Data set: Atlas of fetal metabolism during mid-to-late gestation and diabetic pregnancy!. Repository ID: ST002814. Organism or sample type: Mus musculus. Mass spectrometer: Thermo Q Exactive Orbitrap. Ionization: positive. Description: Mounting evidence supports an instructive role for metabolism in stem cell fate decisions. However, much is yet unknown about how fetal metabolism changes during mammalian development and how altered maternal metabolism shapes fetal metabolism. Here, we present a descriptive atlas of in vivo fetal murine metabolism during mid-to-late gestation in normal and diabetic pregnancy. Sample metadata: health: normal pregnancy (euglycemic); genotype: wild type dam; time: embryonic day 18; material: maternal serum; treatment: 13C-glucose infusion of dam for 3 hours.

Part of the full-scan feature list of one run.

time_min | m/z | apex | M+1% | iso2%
22.96 | 256.2259 | 1.3e4 | - | -
22.96 | 430.8855 | 1.3e4 | - | -
22.96 | 174.1484 | 1.2e4 | - | -
22.96 | 234.1844 | 1.2e4 | - | -
22.96 | 249.1845 | 1.1e4 | - | -
22.96 | 91.0538 | 1.1e4 | - | -
22.96 | 445.1631 | 1.1e4 | - | -
22.96 | 212.1637 | 1.1e4 | - | -
22.96 | 294.2051 | 1.1e4 | - | -
22.96 | 170.1534 | 1.1e4 | - | -
22.96 | 255.2309 | 1.0e4 | - | -
22.96 | 286.2730 | 9.6e3 | - | -
22.96 | 287.2207 | 9.3e3 | - | -
22.96 | 283.2620 | 8.9e3 | - | -
22.96 | 278.9020 | 8.2e3 | - | -
23.01 | 237.1953 | 2.0e5 | 13 | -
23.01 | 249.1952 | 1.4e5 | 14 | -
23.01 | 256.2625 | 7.7e4 | 20 | -
23.01 | 169.1330 | 6.3e4 | - | -
23.01 | 338.3402 | 4.7e4 | 21 | -
23.01 | 236.0726 | 4.3e4 | - | -
23.01 | 210.1847 | 4.3e4 | - | -
23.01 | 616.1740 | 3.7e4 | 48 | -
23.01 | 220.1688 | 3.4e4 | - | -
23.01 | 172.1690 | 3.3e4 | - | -
23.01 | 186.1847 | 2.8e4 | - | -
23.01 | 181.1329 | 2.8e4 | - | -
23.01 | 180.1013 | 2.5e4 | - | -
23.01 | 223.1797 | 1.4e4 | - | -
23.01 | 310.2000 | 1.4e4 | - | -
23.01 | 682.0845 | 1.3e4 | - | -
23.01 | 882.2241 | 1.2e4 | - | -
23.01 | 222.1843 | 1.2e4 | - | -
23.01 | 163.0748 | 1.2e4 | - | -
23.01 | 236.2001 | 1.2e4 | - | -
23.01 | 194.1534 | 1.1e4 | - | -
23.01 | 212.0521 | 1.1e4 | - | -
23.01 | 230.1168 | 1.0e4 | - | -
23.01 | 168.1377 | 1.0e4 | - | -
23.01 | 106.0863 | 1.0e4 | - | -
23.01 | 270.2782 | 9.0e3 | - | -
23.01 | 208.1803 | 8.7e3 | - | -
23.08 | 212.1296 | 4.2e4 | - | -
23.08 | 144.1379 | 1.6e4 | - | -
23.08 | 162.0908 | 1.3e4 | - | -
23.08 | 226.1217 | 9.4e3 | - | -
23.08 | 179.1173 | 9.1e3 | - | -
23.13 | 220.1324 | 6.9e4 | - | -
23.13 | 195.1850 | 2.4e4 | - | -
23.13 | 181.1693 | 1.9e4 | - | -
23.13 | 245.2003 | 1.5e4 | - | -
23.13 | 167.1537 | 1.0e4 | - | -
23.13 | 250.9867 | 1.0e4 | - | -
23.13 | 195.1124 | 9.2e3 | - | -
23.18 | 274.2728 | 3.6e5 | 15 | -
23.18 | 246.2418 | 1.9e5 | 15 | -
23.18 | 218.2106 | 6.1e4 | 12 | -
23.18 | 158.0959 | 2.5e4 | - | -
23.18 | 226.1583 | 1.7e4 | - | -
23.18 | 139.1225 | 1.3e4 | - | -
23.18 | 175.1184 | 1.1e4 | - | -
23.18 | 198.0907 | 1.1e4 | - | -
23.18 | 192.1011 | 6.9e3 | - | -
23.24 | 122.0599 | 8.0e4 | - | -
23.24 | 315.0783 | 4.4e4 | - | -
23.24 | 184.1690 | 1.7e4 | - | -
23.24 | 144.0803 | 1.2e4 | - | -
23.24 | 614.5689 | 7.2e3 | - | -
23.24 | 212.1109 | 5.0e3 | - | -
23.30 | 293.0964 | 1.0e4 | - | -
23.30 | 198.0547 | 5.8e3 | - | -
23.30 | 331.0430 | 5.6e3 | - | -
23.30 | 144.0425 | 4.2e3 | - | -
23.36 | 138.0658 | 1.8e4 | - | -
23.36 | 147.0547 | 6.0e3 | - | -
23.48 | 212.1152 | 8.3e3 | - | -
23.48 | 200.9673 | 4.8e3 | - | -
23.48 | 308.0895 | 3.5e3 | - | -
23.54 | 212.0717 | 6.9e3 | - | -
23.54 | 642.5999 | 5.7e3 | - | -
23.54 | 245.1483 | 3.7e3 | - | -
23.54 | 137.0245 | 3.6e3 | - | -
23.60 | 178.9855 | 1.3e4 | - | -
23.60 | 298.3454 | 5.5e3 | - | -
23.60 | 151.0320 | 5.0e3 | - | -
23.60 | 193.1693 | 4.6e3 | - | -
23.60 | 186.9518 | 3.8e3 | - | -
23.60 | 208.1618 | 3.3e3 | - | -
23.66 | 270.3141 | 6.8e3 | - | -
23.72 | 193.0012 | 1.8e4 | - | -
23.72 | 145.9850 | 5.7e3 | - | -
23.72 | 390.9621 | 5.6e3 | - | -
23.72 | 196.0122 | 3.8e3 | - | -
23.78 | 242.2831 | 2.1e4 | 16 | -
23.78 | 214.2520 | 1.7e4 | - | -
23.78 | 147.0759 | 1.3e4 | - | -
23.78 | 219.1483 | 9.7e3 | - | -
23.78 | 392.9579 | 4.8e3 | - | -
23.78 | 213.1950 | 4.2e3 | - | -
23.78 | 371.3138 | 4.2e3 | - | -
23.78 | 285.1793 | 3.9e3 | - | -
23.78 | 316.2829 | 3.7e3 | - | -
23.78 | 196.1172 | 3.6e3 | - | -
23.84 | 346.0186 | 1.1e4 | - | -
23.84 | 347.0152 | 8.9e3 | - | -
23.84 | 518.8980 | 3.8e3 | - | -
23.84 | 234.0902 | 3.4e3 | - | -
23.84 | 268.1531 | 3.2e3 | - | -
23.90 | 194.9966 | 7.3e3 | - | -
23.90 | 513.9426 | 3.8e3 | - | -
23.90 | 85.0512 | 3.3e3 | - | -
23.96 | 872.7666 | 5.2e3 | - | -
23.96 | 223.1681 | 3.8e3 | - | -
23.96 | 239.2358 | 3.7e3 | - | -
24.01 | 212.0155 | 9.1e3 | - | -
24.01 | 500.8877 | 4.3e3 | - | -
24.08 | 180.9810 | 4.4e3 | - | -
24.13 | 874.7812 | 8.0e3 | 71 | -
24.13 | 215.2107 | 3.6e3 | - | -
24.20 | 212.0758 | 7.0e3 | - | -
24.20 | 244.2622 | 4.3e3 | - | -
24.20 | 408.3665 | 4.3e3 | - | -
24.20 | 150.1200 | 3.6e3 | - | -
24.26 | 495.9321 | 4.5e3 | - | -
24.26 | 230.1166 | 3.5e3 | - | -
24.26 | 445.1626 | 3.3e3 | - | -
24.32 | 346.0077 | 8.9e3 | - | -
24.32 | 117.0909 | 3.5e3 | - | -
24.38 | 242.1741 | 3.6e3 | - | -
24.38 | 452.3923 | 3.6e3 | - | -
24.44 | 150.0756 | 4.6e3 | - | -
24.44 | 238.1985 | 3.6e3 | - | -
24.44 | 380.3350 | 3.5e3 | - | -
24.50 | 366.2086 | 4.2e3 | - | -
24.50 | 137.0957 | 3.5e3 | - | -
24.55 | 262.9422 | 3.5e3 | - | -
24.55 | 241.1787 | 3.3e3 | - | -
24.55 | 137.0245 | 3.3e3 | - | -
24.55 | 205.1427 | 3.2e3 | - | -
24.55 | 162.0907 | 3.1e3 | - | -
24.62 | 139.0749 | 4.2e3 | - | -
24.62 | 319.1648 | 3.8e3 | - | -
24.62 | 247.2256 | 3.7e3 | - | -
24.62 | 306.2985 | 3.5e3 | - | -
24.62 | 229.1257 | 3.0e3 | - | -
24.68 | 124.0391 | 3.6e3 | - | -
24.74 | 212.0143 | 1.8e4 | - | -
24.80 | 171.1198 | 5.2e3 | - | -
24.80 | 194.1534 | 5.0e3 | - | -
24.80 | 219.1945 | 4.0e3 | - | -
24.80 | 388.3401 | 3.5e3 | - | -
24.86 | 258.2779 | 5.6e3 | - | -
24.86 | 257.2656 | 3.4e3 | - | -
24.86 | 143.0698 | 3.4e3 | - | -
24.97 | 257.2208 | 4.1e3 | - | -
24.97 | 444.8920 | 3.4e3 | - | -
24.97 | 361.2104 | 3.4e3 | - | -
24.97 | 215.1381 | 3.3e3 | - | -
24.97 | 333.1879 | 3.1e3 | - | -
25.03 | 243.1944 | 4.1e3 | - | -
25.03 | 321.9121 | 3.9e3 | - | -
25.03 | 536.1628 | 3.9e3 | - | -
25.03 | 159.1014 | 3.4e3 | - | -
25.09 | 212.1742 | 2.3e4 | - | -
25.09 | 147.1011 | 3.5e3 | - | -
25.21 | 409.2425 | 5.7e3 | - | -
25.21 | 208.1618 | 3.8e3 | - | -
25.21 | 238.1985 | 3.7e3 | - | -
25.21 | 280.1530 | 3.3e3 | - | -
25.21 | 215.1015 | 3.2e3 | - | -
25.27 | 230.2469 | 6.2e4 | 13 | -
25.27 | 155.1425 | 3.5e3 | - | -
25.33 | 370.1844 | 4.0e3 | - | -
25.38 | 304.2985 | 1.2e4 | - | -
25.50 | 242.1741 | 3.9e3 | - | -
25.56 | 171.1199 | 6.3e3 | - | -
25.56 | 177.1479 | 5.5e3 | - | -
25.56 | 209.0592 | 4.9e3 | - | -
25.56 | 258.2052 | 3.8e3 | - | -
25.56 | 344.0328 | 3.8e3 | - | -
25.56 | 388.3401 | 3.5e3 | - | -
25.62 | 171.1712 | 1.3e4 | - | -
25.62 | 171.0879 | 9.8e3 | - | -
25.62 | 316.2829 | 4.2e3 | - | -
25.68 | 228.2675 | 7.7e3 | - | -
25.68 | 89.0712 | 4.1e3 | - | -
25.74 | 237.1846 | 4.1e3 | - | -
25.74 | 242.2829 | 4.0e3 | - | -
25.80 | 202.2158 | 2.7e4 | - | -
25.80 | 405.2203 | 4.5e3 | - | -
25.80 | 324.1425 | 4.3e3 | - | -
25.80 | 241.2153 | 4.0e3 | - | -
25.80 | 199.1321 | 4.0e3 | - | -
25.80 | 226.1216 | 3.9e3 | - | -
25.80 | 346.0292 | 3.7e3 | - | -
25.86 | 247.2256 | 5.0e3 | - | -
25.86 | 161.1166 | 4.3e3 | - | -
25.86 | 268.1530 | 3.6e3 | - | -
25.92 | 201.1477 | 3.9e3 | - | -
25.92 | 195.1372 | 3.8e3 | - | -
